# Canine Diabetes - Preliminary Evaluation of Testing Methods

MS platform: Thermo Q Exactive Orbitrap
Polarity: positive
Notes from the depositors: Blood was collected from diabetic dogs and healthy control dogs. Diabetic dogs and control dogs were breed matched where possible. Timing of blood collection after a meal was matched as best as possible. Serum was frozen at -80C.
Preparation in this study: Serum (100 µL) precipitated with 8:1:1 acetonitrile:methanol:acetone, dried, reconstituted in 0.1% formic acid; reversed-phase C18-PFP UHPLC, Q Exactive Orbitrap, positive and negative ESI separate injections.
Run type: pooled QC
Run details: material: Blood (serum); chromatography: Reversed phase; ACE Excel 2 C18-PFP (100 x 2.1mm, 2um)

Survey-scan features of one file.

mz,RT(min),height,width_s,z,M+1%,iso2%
167.0833,6.25,1.2e5,3,-,-,-
194.0877,6.25,1.1e5,2,-,-,-
170.0999,6.25,9.5e4,2,-,-,-
125.0973,6.25,3.0e5,3,-,-,-
109.0741,6.25,2.5e5,3,-,-,-
149.0594,6.25,2.0e5,3,-,-,-
132.0034,6.26,3.0e5,136,-,-,-
174.1102,6.26,2.5e5,3,-,-,-
202.1796,6.26,1.1e5,8,-,-,-
162.9976,6.27,4.8e5,66,-,-,-
156.0418,6.27,1.9e5,253,-,-,-
255.0712,6.34,2.0e5,2,-,-,-
133.0315,6.34,1.3e5,2,-,-,-
82.5371,6.35,6.9e5,164,-,-,-
82.0222,6.41,2.4e5,26,-,-,-
88.0757,6.41,1.9e5,9,-,-,-
91.5237,6.44,1.6e5,43,-,-,-
185.6263,6.46,2.4e5,5,-,-,-
123.0802,6.46,3.3e5,9,-,-,-
132.5322,6.47,1.1e5,2,-,-,-
212.1309,6.47,3.6e5,2,1,8,-
123.5270,6.47,3.1e5,2,-,-,-
184.0998,6.47,1.4e5,2,-,-,-
90.5490,6.47,1.1e5,3,-,-,-
208.0996,6.47,6.5e5,2,1,9,6
205.0294,6.47,1.1e5,2,-,-,-
230.0814,6.48,2.1e5,2,1,9,-
77.9985,6.50,1.7e5,16,-,-,-
140.1067,6.52,2.0e5,9,-,-,-
83.5169,6.55,1.3e5,13,-,-,-
90.5029,6.56,1.2e5,22,-,-,-
90.5500,6.58,9.6e4,6,-,-,-
91.5236,6.59,1.6e5,13,-,-,-
89.5067,6.59,7.1e5,24,-,-,-
143.0393,6.60,4.6e5,118,-,-,-
190.9925,6.60,1.1e5,57,-,-,-
210.1119,6.61,1.8e5,17,-,-,-
83.5168,6.61,1.2e5,3,-,-,-
176.9714,6.61,1.7e5,256,-,-,-
119.0490,6.62,2.9e5,2,-,-,-
128.0542,6.62,1.6e5,3,-,-,-
99.0804,6.62,1.7e5,3,-,-,-
90.5481,6.63,1.2e5,6,-,-,-
134.0445,6.64,4.6e5,2,1,5,-
77.9985,6.64,1.8e5,7,-,-,-
108.9777,6.64,1.1e5,3,-,-,-
195.1219,6.65,7.5e5,2,1,9,-
240.1798,6.65,2.2e5,2,1,12,-
166.1223,6.65,1.0e5,13,-,-,-
212.1486,6.65,9.7e4,2,-,-,-
220.0996,6.66,3.7e5,2,1,10,5
242.0814,6.66,1.6e5,2,-,-,-
90.5065,6.67,1.0e5,5,-,-,-
102.0065,6.67,1.0e5,4,-,-,-
83.5169,6.68,1.2e5,6,-,-,-
100.0756,6.69,9.7e4,323,-,-,-
88.0757,6.70,2.1e5,19,-,-,-
266.1050,6.70,3.2e5,2,1,12,-
230.0815,6.70,3.0e5,2,1,12,-
208.0997,6.70,1.9e5,2,1,16,-
77.9985,6.71,1.8e5,8,-,-,-
186.1848,6.71,4.3e5,2,1,9,-
234.1231,6.72,1.3e5,6,1,20,-
82.0221,6.74,3.4e5,21,-,-,-
186.9558,6.74,2.6e5,69,1,4,-
102.0057,6.74,1.3e5,5,-,-,-
90.5024,6.74,1.2e5,5,-,-,-
91.5237,6.74,1.6e5,6,-,-,-
100.0289,6.77,3.6e5,166,-,-,-
247.1659,6.77,1.5e5,18,-,-,-
83.5169,6.78,1.3e5,3,-,-,-
77.9985,6.82,1.7e5,2,-,-,-
91.5236,6.82,1.6e5,1,-,-,-
180.1590,6.82,1.5e5,2,-,-,-
152.1278,6.82,1.1e5,2,-,-,-
77.9985,6.83,1.7e5,2,-,-,-
88.0757,6.84,2.0e5,3,-,-,-
83.5169,6.84,1.5e5,2,-,-,-
187.0936,6.84,1.3e5,2,-,-,-
165.1122,6.85,1.8e5,3,-,-,-
90.5482,6.86,1.2e5,31,-,-,-
92.5222,6.86,6.1e5,249,-,-,-
77.9985,6.86,1.6e5,1,-,-,-
90.5495,6.86,1.1e5,6,-,-,-
91.5237,6.87,1.9e5,4,-,-,-
122.0962,6.87,1.8e5,7,-,-,-
97.5144,6.87,3.8e5,262,-,-,-
99.0138,6.87,3.6e5,48,-,-,-
226.0009,6.87,1.2e5,3,-,-,-
125.5145,6.87,1.1e5,2,-,-,-
221.9638,6.88,1.6e5,3,-,-,-
85.0105,6.88,1.6e5,2,-,-,-
180.4900,6.88,1.2e5,3,-,-,-
115.5114,6.88,6.3e5,2,-,-,-
276.0206,6.88,3.4e5,3,-,-,-
136.5265,6.88,3.0e5,2,-,-,-
316.9981,6.88,1.6e5,2,1,23,-
73.0284,6.88,5.2e5,2,1,3,-
137.0225,6.88,1.4e5,3,-,-,-
170.0155,6.88,1.3e5,3,-,-,-
77.0055,6.88,1.2e5,2,-,-,-
216.9849,6.89,6.0e5,3,1,7,-
249.9585,6.89,5.1e5,3,1,9,3
189.0188,6.89,5.0e5,3,1,6,-
125.0186,6.89,1.9e5,3,-,-,-
83.5169,6.89,1.7e5,3,-,-,-
90.0552,6.89,1.6e5,15,-,-,-
95.0438,6.89,1.4e5,25,-,-,-
167.0365,6.89,2.0e5,3,-,-,-
88.0757,6.90,1.8e5,4,-,-,-
88.0757,6.93,2.1e5,2,-,-,-
83.5169,6.93,1.4e5,2,-,-,-
183.0989,6.94,1.4e5,3,-,-,-
130.0650,6.95,1.2e5,8,-,-,-
176.9716,6.96,1.6e5,85,-,-,-
83.5169,6.96,1.4e5,2,-,-,-
90.5064,6.96,1.1e5,1,-,-,-
148.9767,6.97,1.7e5,58,-,-,-
77.9985,7.00,1.7e5,6,-,-,-
102.0065,7.00,1.5e5,21,-,-,-
82.0221,7.00,4.4e5,20,-,-,-
99.0138,7.00,3.5e5,90,-,-,-
83.5169,7.00,1.6e5,5,-,-,-
90.5065,7.01,1.0e5,1,-,-,-
102.0624,7.01,1.3e5,9,-,-,-
178.1222,7.01,5.2e5,9,1,13,-
134.0445,7.02,3.8e5,2,-,-,-
190.9926,7.02,1.0e5,62,-,-,-
88.0232,7.04,2.9e5,3,-,-,-
208.1327,7.06,2.1e5,4,-,-,-
239.1482,7.06,4.0e5,3,1,12,-
261.1302,7.06,3.6e5,3,1,12,-
256.1747,7.06,2.9e5,3,1,12,-
284.2059,7.07,1.2e5,2,1,17,-
88.0757,7.07,2.1e5,5,-,-,-
77.9985,7.08,1.7e5,3,-,-,-
83.5169,7.08,1.6e5,2,-,-,-
88.0232,7.10,2.6e5,10,-,-,-
91.5237,7.10,1.8e5,16,-,-,-
83.5169,7.11,1.5e5,2,-,-,-
77.9985,7.12,1.6e5,2,-,-,-
83.5169,7.14,1.6e5,2,-,-,-
73.5316,7.14,9.5e4,3,-,-,-
82.0221,7.16,4.0e5,5,-,-,-
77.9985,7.16,1.7e5,3,-,-,-
83.5169,7.17,1.6e5,2,-,-,-
91.5237,7.17,1.8e5,6,-,-,-
79.0178,7.19,6.5e5,28,-,-,-
102.0063,7.20,1.7e5,13,-,-,-
77.9986,7.20,1.7e5,3,-,-,-
102.0625,7.23,1.3e5,4,-,-,-
73.5316,7.23,1.0e5,1,-,-,-
88.0232,7.23,2.4e5,4,-,-,-
95.0438,7.23,1.6e5,16,-,-,-
88.0757,7.24,2.1e5,8,-,-,-
77.9985,7.25,1.6e5,1,-,-,-
82.0221,7.25,4.5e5,5,-,-,-
196.5996,7.25,1.4e5,2,-,-,-
90.5041,7.25,1.2e5,19,-,-,-
83.5168,7.25,1.6e5,1,-,-,-
319.0449,7.27,6.9e5,2,1,10,4
177.0138,7.27,2.0e5,2,-,-,-
279.0526,7.27,1.4e5,2,-,-,-
381.0152,7.27,9.6e4,2,-,-,-
272.0071,7.27,1.7e5,2,-,-,-
209.0345,7.27,1.4e5,2,2,26,-
168.0088,7.27,1.1e5,2,-,-,-
95.0437,7.28,1.4e5,1,-,-,-
83.5169,7.28,1.8e5,1,-,-,-
90.5068,7.28,1.3e5,17,-,-,-
134.0361,7.29,1.2e5,15,-,-,-
196.5996,7.29,1.2e5,2,-,-,-
73.5317,7.29,1.0e5,4,-,-,-
82.0221,7.31,5.0e5,6,-,-,-
102.0593,7.31,1.5e5,1,-,-,-
88.0232,7.31,2.2e5,6,-,-,-
102.0071,7.32,1.8e5,9,-,-,-
300.2009,7.32,4.9e5,2,1,13,-
83.5169,7.32,2.0e5,7,-,-,-
283.1744,7.32,1.9e5,2,-,-,-
173.0298,7.32,5.4e5,150,1,6,-
305.1562,7.32,2.5e5,2,1,12,-
73.5316,7.32,1.0e5,1,-,-,-
91.5237,7.33,1.8e5,12,-,-,-
77.9985,7.33,1.6e5,2,-,-,-
131.5332,7.34,1.2e5,6,-,-,-
90.5068,7.34,1.5e5,3,-,-,-
73.5316,7.34,1.0e5,2,-,-,-
341.0271,7.34,9.6e4,2,-,-,-
192.1378,7.35,6.3e5,3,1,14,-
168.0086,7.35,2.6e5,2,2,12,-
279.0526,7.35,2.6e5,2,1,12,-
209.0348,7.35,2.2e5,2,2,16,-
335.0095,7.35,2.0e5,2,1,13,-
316.0364,7.35,1.2e5,1,-,-,-
376.0365,7.35,1.0e5,2,-,-,-
177.0139,7.35,4.9e5,2,2,16,-
196.5080,7.35,1.7e5,2,2,22,-
189.5189,7.35,1.6e5,2,2,13,-
180.5330,7.35,1.3e5,2,2,19,-
87.0263,7.35,1.2e5,2,-,-,-
141.0711,7.35,1.1e5,3,-,-,-
77.9985,7.36,1.7e5,6,-,-,-
102.0058,7.36,1.8e5,3,-,-,-
225.1092,7.36,1.7e5,21,1,12,-
302.1952,7.38,1.0e5,2,-,-,-
102.0608,7.38,1.9e5,8,-,-,-
90.5485,7.38,1.2e5,7,-,-,-
131.5156,7.39,2.7e5,2,-,-,-
137.0088,7.39,1.5e5,2,-,-,-
244.9719,7.39,4.0e5,2,1,9,49
152.0289,7.39,1.3e5,2,2,16,-
140.5208,7.39,1.0e5,2,-,-,-
82.0221,7.41,4.7e5,1,-,-,-
90.5068,7.42,1.4e5,8,-,-,-
102.0629,7.43,1.5e5,3,-,-,-
82.0221,7.44,4.6e5,2,-,-,-
276.0694,7.44,1.1e5,2,-,-,-
113.0959,7.44,7.0e5,2,1,8,-
102.0066,7.45,2.0e5,9,-,-,-
73.5317,7.46,1.1e5,7,-,-,-
136.1119,7.47,2.1e5,3,1,14,-
77.9985,7.47,1.5e5,2,-,-,-
83.5169,7.47,1.8e5,3,-,-,-
218.9837,7.47,1.2e5,96,-,-,-
77.9985,7.49,1.7e5,1,-,-,-
83.5169,7.50,1.8e5,3,-,-,-
77.9985,7.50,1.7e5,3,-,-,-
82.0221,7.52,5.3e5,6,-,-,-
91.5237,7.52,1.8e5,10,-,-,-
344.2270,7.52,6.1e5,2,1,15,4
349.1824,7.52,1.8e5,2,1,17,-
90.5066,7.52,1.2e5,1,-,-,-
327.2006,7.52,1.1e5,2,1,30,-
88.5090,7.52,1.0e5,7,-,-,-
73.5317,7.53,9.9e4,2,-,-,-
74.0601,7.54,3.1e5,33,-,-,-
194.1746,7.54,2.3e5,10,-,-,-
193.9732,7.54,1.3e5,43,-,-,-
88.0232,7.54,2.1e5,10,-,-,-
152.9468,7.54,1.2e5,320,-,-,-
90.5489,7.55,1.1e5,5,-,-,-
123.0403,7.55,1.1e5,83,-,-,-
90.5066,7.55,1.4e5,2,-,-,-
73.5316,7.55,9.8e4,1,-,-,-
166.1434,7.56,2.1e5,9,-,-,-
83.5168,7.56,1.8e5,1,-,-,-
131.1065,7.57,2.6e5,8,-,-,-
117.0908,7.57,2.2e5,8,-,-,-
77.9985,7.58,1.8e5,3,-,-,-
83.5169,7.58,1.9e5,1,-,-,-
135.0620,7.58,1.5e5,9,-,-,-
82.0221,7.59,5.0e5,3,-,-,-
73.0648,7.59,2.3e5,10,-,-,-
83.5168,7.60,2.0e5,1,-,-,-
73.5316,7.60,1.2e5,3,-,-,-
77.9985,7.60,1.6e5,3,-,-,-
82.0191,7.60,1.2e5,3,-,-,-
74.0600,7.61,3.3e5,4,-,-,-
95.0438,7.61,1.8e5,23,-,-,-
156.0418,7.61,1.9e5,68,-,-,-
83.5168,7.61,1.7e5,2,-,-,-
104.5319,7.61,1.0e5,42,-,-,-
264.1411,7.62,1.1e5,2,-,-,-
73.5316,7.62,9.8e4,2,-,-,-
79.0178,7.63,7.7e5,1,-,-,-
75.0298,7.63,2.3e5,1,-,-,-
119.0895,7.63,1.6e5,3,-,-,-
165.0639,7.63,1.2e5,2,-,-,-
90.5067,7.63,1.6e5,4,-,-,-
308.0397,7.63,1.0e5,2,-,-,-
147.0661,7.63,6.9e5,2,-,-,-
134.0930,7.63,6.4e5,2,-,-,-
246.0715,7.63,4.5e5,2,1,14,-
153.0533,7.63,3.3e5,2,2,18,-
88.0232,7.63,2.2e5,10,-,-,-
208.4287,7.63,1.6e5,2,-,-,-
229.0920,7.63,1.4e5,2,-,-,-
453.1709,7.63,1.2e5,2,-,-,-
131.0705,7.63,1.1e5,2,-,-,-
133.0839,7.63,1.1e5,2,-,-,-
227.0887,7.63,1.0e5,2,2,41,-
227.0787,7.63,7.1e5,2,1,14,-
292.0673,7.63,6.3e5,2,1,19,-
164.5615,7.63,6.0e5,2,-,-,-
117.0564,7.63,3.7e5,2,-,-,-
147.0994,7.63,3.7e5,2,-,-,-
75.0298,7.63,2.9e5,1,-,-,-
146.0906,7.63,2.4e5,2,-,-,-
412.2043,7.63,2.4e5,1,1,33,-
159.0918,7.63,2.2e5,2,1,19,-
144.0483,7.63,2.2e5,2,-,-,-
130.0648,7.63,2.0e5,2,-,-,-
108.5363,7.63,1.6e5,2,-,-,-
163.0518,7.63,1.4e5,2,-,-,-
163.0943,7.64,6.1e5,2,1,14,-
119.0713,7.64,3.0e5,2,-,-,-
224.1100,7.64,2.6e5,2,-,-,-
146.0598,7.64,1.5e5,2,-,-,-
252.0794,7.64,1.5e5,2,-,-,-
173.0782,7.64,1.3e5,2,-,-,-
160.0752,7.64,1.1e5,2,-,-,-
177.0579,7.64,9.8e4,2,-,-,-
101.5276,7.64,2.2e5,3,-,-,-
286.1092,7.64,1.5e5,1,-,-,-
217.0501,7.64,2.0e5,2,-,-,-
358.2060,7.64,1.2e5,2,-,-,-
289.0487,7.64,1.1e5,2,-,-,-
308.0919,7.65,1.7e5,1,-,-,-
83.5168,7.65,1.6e5,1,-,-,-
156.0418,7.66,2.0e5,9,-,-,-
193.1431,7.66,1.2e5,5,-,-,-
215.1247,7.67,3.4e5,6,1,11,-
82.0221,7.67,5.4e5,5,-,-,-
83.5169,7.67,2.0e5,2,-,-,-
88.5090,7.67,1.0e5,4,-,-,-
73.5316,7.67,9.9e4,2,-,-,-
171.9925,7.67,5.8e5,238,-,-,-
83.5169,7.69,1.8e5,1,-,-,-
236.0945,7.69,1.0e5,2,-,-,-
264.1416,7.69,9.9e4,2,-,-,-
82.0190,7.70,1.0e5,1,-,-,-
77.9985,7.70,1.8e5,3,-,-,-
388.2531,7.70,4.7e5,2,1,18,-
102.0076,7.70,2.1e5,4,-,-,-
102.0607,7.71,2.2e5,8,-,-,-
90.5483,7.71,1.2e5,16,-,-,-
91.5237,7.72,1.7e5,5,-,-,-
90.5067,7.72,1.4e5,2,-,-,-
83.5169,7.72,1.9e5,2,-,-,-
82.0221,7.73,5.5e5,3,-,-,-
111.1166,7.74,2.4e5,2,1,11,-
125.0595,7.75,1.2e5,12,-,-,-
90.5029,7.75,1.1e5,3,-,-,-
73.5316,7.75,1.1e5,2,-,-,-
79.0178,7.76,4.8e5,2,-,-,-
95.0438,7.76,1.9e5,7,-,-,-
77.9985,7.77,1.8e5,1,-,-,-
83.5169,7.77,2.4e5,3,-,-,-
114.0733,7.77,1.2e5,80,-,-,-
82.0221,7.78,5.6e5,2,-,-,-
73.5316,7.78,1.3e5,1,-,-,-
90.5498,7.78,1.0e5,6,-,-,-
115.0753,7.78,4.9e5,3,1,7,-
152.9468,7.79,1.1e5,51,-,-,-
88.0757,7.79,2.2e5,39,-,-,-
88.0233,7.79,1.7e5,30,-,-,-
82.0221,7.80,5.0e5,2,-,-,-
73.5316,7.80,1.2e5,2,-,-,-
83.5169,7.81,2.1e5,2,-,-,-
77.9985,7.81,1.7e5,4,-,-,-
158.0961,7.81,6.1e5,4,1,12,-
90.5066,7.81,1.4e5,1,-,-,-
79.0178,7.83,4.8e5,5,-,-,-
102.0062,7.83,2.4e5,9,-,-,-
209.0661,7.84,2.5e5,2,1,10,11
255.9433,7.84,1.2e5,51,-,-,-
90.5067,7.84,1.6e5,3,-,-,-
236.1308,7.85,1.4e5,2,-,-,-
432.2796,7.85,3.7e5,2,1,20,-
88.5090,7.85,9.6e4,3,-,-,-
82.0221,7.86,5.8e5,3,-,-,-
95.0438,7.86,2.4e5,7,-,-,-
130.5088,7.86,1.9e5,52,-,-,-
91.5237,7.86,1.8e5,9,-,-,-
82.0191,7.86,1.1e5,2,-,-,-
217.0500,7.86,6.4e5,2,1,8,4
83.5169,7.86,2.1e5,3,-,-,-
77.9985,7.87,1.5e5,3,-,-,-
149.0630,7.87,1.0e5,2,-,-,-
109.0416,7.87,1.8e5,19,-,-,-
90.5067,7.87,1.5e5,2,-,-,-
79.0178,7.88,4.5e5,1,-,-,-
168.5618,7.88,4.3e5,2,2,14,-
159.5564,7.89,2.3e5,2,2,13,-
197.0998,7.89,1.7e5,1,-,-,-
73.5316,7.89,1.1e5,2,-,-,-
200.5831,7.89,1.1e5,2,2,33,-
90.5067,7.90,1.7e5,2,-,-,-
77.9985,7.90,1.5e5,3,-,-,-
95.0438,7.91,1.9e5,3,-,-,-
83.5169,7.93,2.1e5,3,-,-,-
90.5064,7.94,1.5e5,2,-,-,-
147.0306,7.94,1.8e5,222,-,-,-
82.0221,7.95,5.9e5,5,-,-,-
73.5316,7.95,1.3e5,4,-,-,-
82.0191,7.95,1.2e5,5,-,-,-
79.0178,7.96,4.0e5,1,-,-,-
90.5067,7.96,1.5e5,2,-,-,-
77.9985,7.96,1.4e5,2,-,-,-
95.0437,7.97,2.0e5,2,-,-,-
83.5169,7.97,2.3e5,7,-,-,-
73.5316,7.97,1.0e5,1,-,-,-
91.5237,7.97,1.9e5,6,-,-,-
337.0884,7.97,1.1e5,3,-,-,-
88.5090,7.97,1.0e5,1,-,-,-
476.3058,7.98,2.4e5,2,1,25,-
90.5067,7.98,1.6e5,2,-,-,-
77.9985,7.98,1.5e5,1,-,-,-
247.1070,8.00,1.7e5,2,1,14,-
